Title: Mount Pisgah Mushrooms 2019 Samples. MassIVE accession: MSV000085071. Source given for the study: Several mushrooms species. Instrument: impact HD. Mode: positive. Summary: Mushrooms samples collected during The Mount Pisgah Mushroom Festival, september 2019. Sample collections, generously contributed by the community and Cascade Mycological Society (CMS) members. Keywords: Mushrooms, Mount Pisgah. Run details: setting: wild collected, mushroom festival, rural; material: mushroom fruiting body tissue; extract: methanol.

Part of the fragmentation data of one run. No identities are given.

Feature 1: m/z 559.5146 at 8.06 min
88.0834;54
122.0697;48
176.0449;59
184.8670;57
184.9586;122
258.1178;54
319.1973;44
346.9603;43
557.4007;64
559.5156;999

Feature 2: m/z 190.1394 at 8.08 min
77.0075;76
79.0246;112
103.0272;182
105.0155;56
105.0412;999
106.0457;65
144.0778;57
148.0656;77
149.0549;62

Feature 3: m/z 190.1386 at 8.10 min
77.0076;60
79.0234;149
103.0261;192
105.0166;120
105.0413;999
106.0428;70
120.0547;56

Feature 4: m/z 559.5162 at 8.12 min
88.0812;57
122.0701;40
123.0179;46
176.0430;43
184.9593;149
200.9567;61
205.1039;35
258.1154;48
557.4349;114
559.5155;999

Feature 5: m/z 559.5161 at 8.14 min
123.0116;31
133.9937;54
162.0274;145
184.9598;89
354.0490;30
405.9791;35
557.4371;71
559.5157;999

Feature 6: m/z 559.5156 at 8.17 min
88.0827;130
133.9940;40
148.0105;45
175.0147;39
176.0456;167
184.9591;179
251.1095;46
557.3659;46
557.4345;119
559.5129;999

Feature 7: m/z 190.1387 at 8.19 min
77.0053;121
79.0223;172
84.0522;61
103.0259;357
105.0418;999
106.0445;160
115.0254;67
132.0355;79
175.0965;70
190.1395;64

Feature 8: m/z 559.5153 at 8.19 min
88.0839;93
132.9618;60
162.0253;47
167.9778;58
175.0154;48
176.0452;82
184.9572;151
200.9559;123
557.4474;78
559.5145;999

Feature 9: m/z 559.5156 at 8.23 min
105.0413;39
123.0131;40
162.0250;39
176.0414;72
184.9573;36
200.9589;47
557.3434;39
557.3826;39
557.4336;75
559.5179;999

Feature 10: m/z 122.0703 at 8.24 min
77.0067;628
79.0227;508
95.0186;188
103.0253;717
104.0292;134
105.0156;256
105.0415;999
106.0218;75
106.0445;103

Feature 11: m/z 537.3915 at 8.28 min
105.0407;49
133.9957;46
176.0453;94
184.9579;152
200.9568;43
281.2783;44
282.2643;210
299.2903;42
311.2797;48
537.3927;999

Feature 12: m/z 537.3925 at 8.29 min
88.0818;48
90.9469;39
133.9951;35
176.0427;67
184.9588;153
200.9528;42
258.1160;39
282.2670;157
299.2947;46
537.3909;999

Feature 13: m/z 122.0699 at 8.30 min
77.0069;691
79.0227;401
95.0203;313
103.0265;807
104.0273;59
105.0166;359
105.0415;999
106.0450;47

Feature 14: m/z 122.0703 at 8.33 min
77.0067;481
79.0233;328
80.0181;47
95.0197;249
96.0232;58
103.0264;615
105.0172;192
105.0417;999
106.0452;92

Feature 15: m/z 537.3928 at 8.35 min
105.0421;64
122.0707;62
162.0285;49
176.0448;58
184.9577;85
200.9542;55
256.2498;46
281.2832;45
282.2682;202
537.3913;999

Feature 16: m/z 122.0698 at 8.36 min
77.0075;578
78.0112;89
79.0230;456
95.0203;294
102.0179;52
103.0262;679
105.0169;577
105.0413;999
106.0212;84
106.0464;155

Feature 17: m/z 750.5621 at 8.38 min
88.0822;874
495.2632;576
551.3264;903
552.3342;361
607.3932;999
608.3923;308
663.4558;669
664.4612;358
665.4650;147
750.5613;115

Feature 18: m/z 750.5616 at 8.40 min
88.0815;580
495.2634;465
496.2638;230
551.3231;786
552.3287;347
607.3901;999
608.3910;367
663.4568;798
664.4592;389
665.4599;107

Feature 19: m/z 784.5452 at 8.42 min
105.0410;742
122.0698;999
184.0539;105
495.2574;158
551.3255;320
552.3323;148
607.3896;330
608.3941;208
663.4534;296
664.4572;241

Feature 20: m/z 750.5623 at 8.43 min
88.0816;644
495.2624;752
496.2669;233
551.3259;931
552.3309;373
607.3917;999
608.3962;481
663.4537;818
664.4564;448
665.4601;151

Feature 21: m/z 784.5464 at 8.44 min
105.0413;836
122.0702;999
123.0698;121
495.2598;242
551.3260;340
552.3291;134
607.3863;483
608.3936;240
663.4524;435
664.4602;276

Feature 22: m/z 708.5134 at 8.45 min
439.1954;138
495.2625;983
496.2637;243
551.3237;999
552.3277;337
607.3890;802
608.3918;370
609.3903;156
663.4523;749
664.4580;429

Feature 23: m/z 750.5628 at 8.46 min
88.0819;775
495.2623;739
496.2656;281
551.3261;930
552.3311;319
607.3912;999
608.3938;446
663.4545;845
664.4573;514
750.5631;130

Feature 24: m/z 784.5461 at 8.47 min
105.0414;873
122.0701;999
124.0611;167
495.2635;266
551.3242;330
552.3306;165
607.3896;422
608.3939;187
663.4552;422
664.4567;234

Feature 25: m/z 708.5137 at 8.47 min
495.2610;788
496.2669;255
551.3259;876
552.3296;373
607.3912;999
608.3944;496
609.4043;98
663.4538;799
664.4603;511
665.4625;93

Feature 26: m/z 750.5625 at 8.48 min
88.0818;732
495.2621;662
496.2653;183
551.3274;856
552.3288;341
607.3910;999
608.3940;409
609.3998;101
663.4542;909
664.4573;500

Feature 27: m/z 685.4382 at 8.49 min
683.4372;22
685.4379;999

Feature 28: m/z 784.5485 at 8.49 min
105.0415;999
122.0700;920
123.0714;186
124.0612;198
495.2627;195
551.3259;424
607.3903;489
608.3927;173
663.4568;430
664.4594;255

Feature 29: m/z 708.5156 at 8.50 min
439.2011;154
495.2622;865
496.2640;235
551.3276;989
552.3296;421
607.3915;999
608.3966;474
609.3935;108
663.4556;680
664.4569;427

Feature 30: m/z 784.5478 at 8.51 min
105.0416;999
122.0698;985
123.0716;152
124.0607;189
495.2603;302
551.3278;376
607.3911;388
608.3948;197
663.4553;360
664.4568;174

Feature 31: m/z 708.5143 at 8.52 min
439.2007;180
495.2628;999
496.2682;279
551.3253;962
552.3304;357
607.3896;906
608.3953;565
663.4535;724
664.4578;270
665.4625;124

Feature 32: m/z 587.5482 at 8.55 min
95.0585;45
105.0392;48
122.0714;77
162.0263;75
176.9938;50
184.9590;232
200.9563;56
258.1169;55
459.3214;55
587.5450;999

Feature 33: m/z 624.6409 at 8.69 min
281.2792;220
282.2674;643
283.2683;130
299.2932;449
300.2938;73
537.5319;222
538.5343;93
540.0024;120
622.0280;999
623.0345;151

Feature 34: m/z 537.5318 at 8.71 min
105.0406;12
184.9563;34
200.9535;22
281.2826;181
282.2645;999
283.2682;237
284.2716;35
299.2930;227
300.2971;41
537.5311;23

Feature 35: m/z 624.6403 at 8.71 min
281.2814;289
282.2660;999
283.2704;153
299.2936;436
300.2969;146
537.5331;295
538.5389;112
540.0056;70
622.0286;855
623.0291;100

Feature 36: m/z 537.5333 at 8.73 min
88.0813;20
162.0293;31
176.0440;23
184.9584;49
281.2820;172
282.2656;999
283.2690;173
299.2932;228
300.2966;59
537.5331;35

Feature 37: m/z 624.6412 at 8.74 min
281.2810;232
282.2654;989
283.2685;156
299.2940;497
300.2986;118
537.5326;268
538.5386;106
540.0040;123
622.0300;999
623.0292;191

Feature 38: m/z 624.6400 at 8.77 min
281.2818;92
282.2647;364
283.2679;69
299.2929;131
300.2931;58
537.5374;107
538.5372;43
540.0099;108
622.0295;999
623.0338;120

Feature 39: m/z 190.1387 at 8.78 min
79.0228;149
84.0508;44
103.0260;144
105.0416;999
106.0444;71
132.0314;44
190.1408;90

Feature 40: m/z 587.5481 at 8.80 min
158.9405;38
176.0456;71
184.9605;168
200.9539;38
240.9495;42
283.2682;36
346.9879;34
585.2435;43
585.5375;37
587.5475;999

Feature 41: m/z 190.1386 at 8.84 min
79.0226;122
95.0190;63
103.0261;313
105.0146;84
105.0418;999
120.0537;59
132.0501;53
148.0601;62
190.1358;86

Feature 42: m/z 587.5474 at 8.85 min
133.9927;70
162.0270;80
176.0432;104
184.9570;80
224.9574;39
346.9560;51
365.0929;41
437.1906;49
459.3226;58
587.5476;999

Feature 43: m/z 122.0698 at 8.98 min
77.0067;639
78.0110;62
79.0233;257
95.0180;174
102.0198;65
103.0243;505
104.0324;94
105.0154;260
105.0411;999
106.0443;96

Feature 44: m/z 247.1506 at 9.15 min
107.0357;55
124.0608;999
139.0750;68
148.0620;282
165.0925;168

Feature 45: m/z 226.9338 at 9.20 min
90.9468;200
97.0714;124
111.0886;66
116.9435;115
126.9416;79
128.1171;79
148.0622;80
184.1857;999
185.1877;90
225.1203;76

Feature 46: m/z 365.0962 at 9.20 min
90.9471;162
158.9419;115
162.0297;44
184.8670;61
203.0323;137
226.9340;38
305.0673;56
365.0960;999

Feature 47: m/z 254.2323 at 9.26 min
83.0529;138
95.0565;58
124.0136;94
137.1085;65
162.0362;86
171.0403;62
193.1762;64
210.2016;79
212.2186;999
254.2324;158

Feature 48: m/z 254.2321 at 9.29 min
69.0357;69
83.0548;109
112.0522;55
123.0905;80
128.1156;59
210.2069;75
212.2176;999
213.2196;132
252.1101;63
254.2336;220

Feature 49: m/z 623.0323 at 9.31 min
393.9625;165
413.9690;80
415.9659;108
455.9832;162
475.9882;172
477.9859;273
540.0035;872
541.0052;67
558.0137;238
623.0318;999

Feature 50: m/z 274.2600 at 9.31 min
70.0334;32
88.0464;56
102.0614;27
106.0588;49
133.9484;26
168.8471;28
230.2311;49
254.2326;100
256.2477;210
274.2592;999

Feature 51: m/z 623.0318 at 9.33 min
331.9423;136
393.9615;214
413.9673;133
455.9829;169
475.9861;172
477.9856;377
540.0028;919
541.0045;110
558.0138;265
623.0317;999

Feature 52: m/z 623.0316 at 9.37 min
393.9623;151
413.9706;129
415.9648;110
455.9817;163
475.9891;178
477.9837;350
540.0052;874
541.0078;87
558.0161;292
623.0313;999

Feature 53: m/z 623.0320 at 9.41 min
331.9419;99
393.9635;194
413.9709;132
415.9657;121
455.9809;170
475.9889;212
477.9859;349
540.0042;898
558.0145;299
623.0308;999

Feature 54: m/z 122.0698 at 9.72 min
77.0066;545
79.0225;599
80.0192;180
90.9190;116
95.0193;210
99.9178;140
103.0266;591
104.0300;156
105.0157;149
105.0412;999

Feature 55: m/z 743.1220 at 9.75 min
105.0421;116
122.0707;166
123.0706;19
393.9586;20
415.9639;16
540.0034;37
622.0287;999
623.0310;134
624.0396;20
644.0084;30

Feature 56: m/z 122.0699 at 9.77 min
72.9056;128
77.0070;695
78.0060;155
79.0225;445
80.0169;137
95.0196;490
99.9206;110
103.0255;733
105.0164;415
105.0418;999

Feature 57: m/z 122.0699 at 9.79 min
72.9046;107
77.0077;597
79.0232;340
95.0199;154
99.9198;86
103.0250;799
104.0296;74
105.0159;377
105.0416;999
106.0457;103

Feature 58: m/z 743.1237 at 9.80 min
105.0416;159
122.0701;168
477.9732;27
540.0034;55
622.0297;999
623.0276;213
624.0421;46
644.0078;22
705.9875;23

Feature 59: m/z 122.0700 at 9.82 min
77.0059;579
79.0229;375
95.0198;196
96.0158;119
99.9177;134
103.0256;886
104.0296;84
105.0165;341
105.0410;999
106.0453;160

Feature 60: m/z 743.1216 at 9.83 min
105.0406;120
122.0700;89
175.0164;36
461.8554;22
539.9987;34
621.9301;19
622.0284;999
623.0231;123
624.0177;21
644.0087;41
